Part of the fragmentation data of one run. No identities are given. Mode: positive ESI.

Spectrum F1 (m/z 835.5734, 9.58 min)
m/z (Th):
777.5414; 791.5121; 793.5267; 833.5610; 835.5738
int:
17; 22; 311; 42; 999

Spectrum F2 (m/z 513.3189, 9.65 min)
m/z (Th):
87.0451; 165.0908; 209.1531; 221.1529; 247.1337; 291.2319; 293.1739; 305.1738; 456.2741; 511.1608; 511.2927; 511.3401; 513.3156
int:
22; 39; 34; 371; 37; 21; 515; 154; 57; 25; 143; 197; 999

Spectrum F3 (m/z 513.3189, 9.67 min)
m/z (Th):
221.1530; 247.1319; 259.1146; 293.1740; 305.1742; 353.2219; 399.2094; 453.2873; 454.2886; 455.0997; 455.2799; 456.2722; 457.2649; 493.2878; 493.3283; 494.3230; 495.3310; 511.2184
int:
164; 212; 133; 999; 293; 61; 67; 258; 77; 100; 363; 406; 197; 89; 80; 88; 138; 179

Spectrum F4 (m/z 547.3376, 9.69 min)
m/z (Th):
515.3127; 527.2924; 545.4015; 547.3378
int:
49; 19; 417; 999

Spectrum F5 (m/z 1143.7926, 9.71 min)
m/z (Th):
1143.7936
int:
999

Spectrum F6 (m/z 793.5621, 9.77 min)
m/z (Th):
793.5628
int:
999

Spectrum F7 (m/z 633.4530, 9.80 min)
m/z (Th):
375.1633; 377.2270; 435.2700; 445.2921; 493.3073; 505.3615; 507.3271; 508.3323; 560.4196; 569.2875; 573.4033; 575.4044; 577.2292; 599.3943; 600.3878; 613.4453; 615.4724; 633.4539
int:
68; 33; 43; 37; 21; 69; 127; 38; 20; 31; 42; 20; 20; 56; 20; 128; 77; 999

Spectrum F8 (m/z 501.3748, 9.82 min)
m/z (Th):
291.2316; 299.0601; 333.2782; 359.2057; 360.2082; 445.2612; 457.3321; 485.3465; 486.3496; 501.3753
int:
10; 9; 7; 42; 6; 6; 6; 106; 20; 999

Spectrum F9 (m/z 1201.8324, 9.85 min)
m/z (Th):
1201.8356
int:
999

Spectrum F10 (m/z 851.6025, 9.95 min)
m/z (Th):
849.5883; 851.6043
int:
14; 999

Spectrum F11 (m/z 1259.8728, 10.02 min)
m/z (Th):
1257.8632; 1259.8771
int:
30; 999

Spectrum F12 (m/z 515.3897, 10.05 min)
m/z (Th):
221.1533; 282.2788; 293.1745; 294.1778; 305.1744; 306.1778; 515.3906
int:
78; 51; 999; 209; 223; 43; 375

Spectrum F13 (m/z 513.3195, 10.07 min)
m/z (Th):
165.0909; 221.1534; 222.1569; 293.1744; 294.1778; 513.3206
int:
52; 364; 49; 999; 167; 327

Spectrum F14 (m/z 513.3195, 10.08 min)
m/z (Th):
221.1533; 293.1744; 294.1776; 305.1743
int:
67; 999; 161; 150

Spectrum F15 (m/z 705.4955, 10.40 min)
m/z (Th):
327.0775; 453.2182; 454.2215; 579.3588; 580.3621
int:
300; 540; 114; 999; 361

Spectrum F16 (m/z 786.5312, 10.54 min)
m/z (Th):
124.0866; 495.2645; 551.3274; 552.3304; 607.3900; 608.3934
int:
999; 99; 218; 47; 158; 43

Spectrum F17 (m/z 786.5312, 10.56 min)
m/z (Th):
607.3903; 663.4526; 664.4559
int:
176; 999; 335

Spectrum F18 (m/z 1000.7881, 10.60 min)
m/z (Th):
495.2653; 496.2685; 551.3278; 552.3312; 553.3347; 607.3903; 608.3937; 609.3970; 663.4528; 664.4563
int:
467; 142; 999; 356; 53; 723; 296; 44; 190; 84

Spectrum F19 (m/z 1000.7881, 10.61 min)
m/z (Th):
495.2651; 551.3278; 552.3311; 607.3903; 608.3936; 663.4525; 664.4557; 665.4589
int:
73; 131; 40; 270; 96; 999; 433; 69

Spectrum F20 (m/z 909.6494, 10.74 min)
m/z (Th):
279.1045; 321.2408; 500.3946; 512.0471; 518.4023; 533.3876; 545.7543; 577.4644; 590.4733; 612.4495; 624.4247; 625.4282; 631.1131; 642.4332; 864.7102; 893.7992; 907.8402; 909.6529
int:
8; 12; 33; 5; 6; 5; 8; 5; 8; 11; 62; 13; 6; 8; 18; 9; 15; 999

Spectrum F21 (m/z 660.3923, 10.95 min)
m/z (Th):
124.0867; 343.1299; 467.2334; 537.3118
int:
999; 56; 83; 309

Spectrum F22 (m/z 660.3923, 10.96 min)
m/z (Th):
182.0585; 224.7699; 339.1573; 343.1324; 405.2250; 447.9265; 450.3336; 480.7704; 489.3528; 537.3119; 561.6905; 642.1039
int:
46; 63; 64; 144; 144; 59; 58; 61; 317; 999; 50; 95

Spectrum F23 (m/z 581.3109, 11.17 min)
m/z (Th):
233.1534; 375.1439; 423.3248; 453.2175; 579.4418
int:
119; 49; 44; 57; 999

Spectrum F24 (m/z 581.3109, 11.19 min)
m/z (Th):
283.1751; 318.2038; 319.2068; 327.0759; 336.2140; 337.2177; 375.1435; 423.3293; 453.2174; 454.2202; 462.3945; 504.4079; 519.3108; 522.4169; 561.4335; 562.4546; 563.3032; 579.4410
int:
276; 377; 522; 304; 999; 909; 418; 246; 825; 524; 226; 223; 344; 202; 596; 167; 880; 980

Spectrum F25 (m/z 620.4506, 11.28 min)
m/z (Th):
190.1232; 227.2009; 294.2796; 295.2817; 362.2302; 380.2401; 381.2441; 484.3808; 485.3801; 486.3836; 502.3869; 503.3939; 517.4179; 563.4276; 600.4982; 601.5032; 602.5098; 620.4491
int:
72; 78; 157; 89; 115; 999; 93; 241; 374; 88; 98; 177; 78; 506; 215; 257; 84; 348

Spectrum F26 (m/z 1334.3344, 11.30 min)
m/z (Th):
91.0570; 149.0446; 167.0550; 221.0834; 225.0423; 227.0221; 239.0945; 240.0963; 285.0090; 299.0608; 300.0613; 344.9762; 355.0691; 356.0686; 359.0283; 360.0305; 415.0380; 418.9930
int:
248; 192; 521; 160; 498; 197; 927; 127; 219; 999; 325; 188; 627; 144; 734; 244; 126; 189

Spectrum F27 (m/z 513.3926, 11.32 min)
m/z (Th):
209.1532; 210.1566; 221.1532; 305.2469; 306.2503; 513.3929
int:
527; 58; 79; 999; 178; 246

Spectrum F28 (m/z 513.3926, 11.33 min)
m/z (Th):
209.1533; 210.1566; 221.1532; 305.2471; 306.2504
int:
369; 43; 118; 999; 192

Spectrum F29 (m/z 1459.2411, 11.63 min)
m/z (Th):
1011.9454; 1057.8690; 1071.9059; 1085.9745; 1145.9347; 1146.9331; 1158.9890; 1159.9819; 1160.9778; 1174.0370; 1233.9973; 1247.0720; 1248.0508; 1249.0514; 1322.0894; 1335.1323; 1336.1185; 1337.1176
int:
136; 124; 267; 178; 199; 160; 171; 568; 243; 262; 271; 179; 999; 536; 133; 146; 847; 533

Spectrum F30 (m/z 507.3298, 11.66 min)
m/z (Th):
171.0638; 243.1200; 259.1165; 268.2998; 269.3033; 287.1479; 301.0593; 381.1879; 421.2191; 435.2367; 489.2258; 505.3320; 507.3292
int:
49; 88; 37; 733; 71; 38; 31; 392; 259; 30; 42; 48; 999

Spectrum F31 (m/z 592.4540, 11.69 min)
m/z (Th):
275.1975; 332.2190; 350.2295; 351.2310; 355.0677; 475.4117; 517.4238; 535.4316; 574.4496; 575.3962; 592.4547
int:
52; 533; 999; 45; 64; 88; 94; 258; 328; 57; 226

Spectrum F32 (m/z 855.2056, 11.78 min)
m/z (Th):
707.3282; 733.4754; 773.4470; 853.4742; 853.5775
int:
400; 320; 185; 963; 999

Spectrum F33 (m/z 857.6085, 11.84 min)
m/z (Th):
93.0697; 176.0917; 181.1586; 188.0552; 206.0657; 220.0814; 221.0850; 238.0925; 255.2109; 272.2370; 273.2209; 277.2523; 290.2479; 294.2787; 496.2902; 566.4932; 584.5040; 585.5054
int:
46; 80; 85; 70; 937; 999; 85; 74; 105; 67; 135; 71; 284; 268; 107; 115; 187; 47

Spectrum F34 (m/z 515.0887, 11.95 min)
m/z (Th):
105.0331; 105.0695; 192.9942; 211.0052; 261.0214; 282.0771; 287.0521; 326.0107; 333.0054; 342.0074; 344.0211; 354.0081; 370.0014; 370.0381; 372.0147; 474.0657; 492.0739; 513.2682
int:
420; 999; 348; 315; 68; 91; 67; 97; 65; 90; 74; 101; 100; 84; 105; 69; 195; 106

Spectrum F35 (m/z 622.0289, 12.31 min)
m/z (Th):
269.9382; 393.9720; 415.9736; 455.9862; 477.9897; 478.9854; 540.0049; 541.0090; 558.0185; 559.0248; 622.0320
int:
42; 59; 67; 78; 185; 44; 999; 111; 129; 69; 44

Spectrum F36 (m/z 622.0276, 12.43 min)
m/z (Th):
353.8190; 393.9717; 455.9864; 477.9926; 538.9234; 540.0055; 541.0110; 558.0146; 622.0278
int:
41; 49; 98; 177; 41; 999; 83; 115; 48

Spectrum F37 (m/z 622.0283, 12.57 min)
m/z (Th):
313.3384; 455.9846; 475.9932; 477.9900; 522.9116; 540.0052; 541.0045; 558.0149; 586.8562; 622.0205
int:
41; 56; 74; 208; 45; 999; 145; 151; 44; 58

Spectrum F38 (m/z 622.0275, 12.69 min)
m/z (Th):
249.8608; 293.3038; 390.3903; 455.9913; 475.9957; 477.9891; 540.0045; 541.0079; 558.0151; 604.9361; 622.0295
int:
41; 43; 46; 47; 71; 198; 999; 93; 135; 42; 49

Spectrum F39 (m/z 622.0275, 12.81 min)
m/z (Th):
200.2535; 271.2346; 393.9721; 415.9684; 455.9854; 475.9929; 477.9853; 540.0053; 541.0047; 558.0139
int:
42; 44; 61; 76; 102; 102; 216; 999; 126; 106

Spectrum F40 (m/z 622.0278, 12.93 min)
m/z (Th):
198.8901; 267.2894; 392.4341; 418.3670; 436.4167; 455.9854; 475.9867; 477.9885; 540.0055; 541.0042; 558.0118
int:
40; 43; 61; 43; 44; 113; 58; 209; 999; 110; 111

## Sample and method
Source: Ostreopsis
MS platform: LTQ Orbitrap Elite
Extract: PPL solid phase extraction at pH 8
Method: HCD 25 fragmentation
Material: culture supernatant
Data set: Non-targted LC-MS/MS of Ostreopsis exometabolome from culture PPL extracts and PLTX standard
